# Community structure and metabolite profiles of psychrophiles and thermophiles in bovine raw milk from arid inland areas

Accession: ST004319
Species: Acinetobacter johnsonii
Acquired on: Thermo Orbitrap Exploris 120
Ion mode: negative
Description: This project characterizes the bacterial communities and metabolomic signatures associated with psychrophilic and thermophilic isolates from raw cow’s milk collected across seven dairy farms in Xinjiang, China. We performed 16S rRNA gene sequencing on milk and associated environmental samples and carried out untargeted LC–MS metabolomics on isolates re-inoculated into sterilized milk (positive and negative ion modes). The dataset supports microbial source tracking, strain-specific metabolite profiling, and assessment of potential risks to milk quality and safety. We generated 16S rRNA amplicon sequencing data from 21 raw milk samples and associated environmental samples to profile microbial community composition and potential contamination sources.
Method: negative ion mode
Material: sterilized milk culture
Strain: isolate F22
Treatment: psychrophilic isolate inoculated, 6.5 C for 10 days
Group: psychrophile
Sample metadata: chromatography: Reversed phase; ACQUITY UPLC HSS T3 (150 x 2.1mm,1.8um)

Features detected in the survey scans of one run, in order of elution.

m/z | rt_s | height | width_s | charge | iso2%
409.1001 | 334 | 1.5e5 | 2 | 1 | -
464.0750 | 334 | 1.3e5 | 3 | - | -
123.9024 | 334 | 1.2e5 | 76 | - | -
789.2925 | 334 | 1.1e5 | 2 | 1 | -
771.2821 | 334 | 7.5e4 | 2 | 1 | 52
427.0782 | 334 | 7.4e4 | 3 | - | -
437.0570 | 334 | 7.4e4 | 4 | - | -
118.9272 | 334 | 7.2e4 | 2 | - | -
375.2758 | 334 | 4.1e4 | 4 | - | -
877.4995 | 334 | 4.0e4 | 3 | - | -
639.0021 | 334 | 3.7e4 | 10 | - | -
729.2339 | 334 | 3.1e4 | 2 | - | -
439.0526 | 334 | 2.9e4 | 3 | - | -
483.1404 | 334 | 2.8e4 | 2 | - | -
552.1826 | 334 | 2.7e4 | 27 | - | -
257.1765 | 334 | 2.4e4 | 5 | - | -
189.0228 | 334 | 2.1e4 | 2 | - | -
210.9321 | 334 | 2.0e4 | 2 | - | -
555.1787 | 334 | 2.0e4 | 6 | - | -
419.0515 | 334 | 1.9e4 | 5 | - | -
333.1141 | 334 | 6.0e4 | 3 | - | -
377.1621 | 334 | 4.8e4 | 2 | - | -
367.1337 | 334 | 3.5e4 | 2 | - | -
394.1526 | 334 | 3.4e4 | 2 | - | -
256.0945 | 334 | 3.3e4 | 23 | - | -
239.9135 | 334 | 3.2e4 | 6 | - | -
155.8661 | 334 | 3.0e4 | 4 | - | -
313.1486 | 334 | 2.7e4 | 1 | - | -
519.0157 | 335 | 3.9e4 | 3 | - | -
330.9200 | 335 | 2.8e4 | 7 | - | -
879.4967 | 335 | 1.7e4 | 3 | - | -
314.8965 | 335 | 1.6e4 | 3 | - | -
407.2476 | 335 | 1.5e4 | 2 | - | -
183.9891 | 335 | 2.1e4 | 2 | - | -
115.0404 | 335 | 2.0e4 | 3 | - | -
794.5505 | 335 | 2.0e4 | 3 | - | -
659.0119 | 335 | 1.7e4 | 3 | - | -
166.0514 | 335 | 1.8e4 | 6 | - | -
289.0422 | 335 | 1.6e4 | 2 | - | -
328.1146 | 335 | 1.5e4 | 2 | - | -
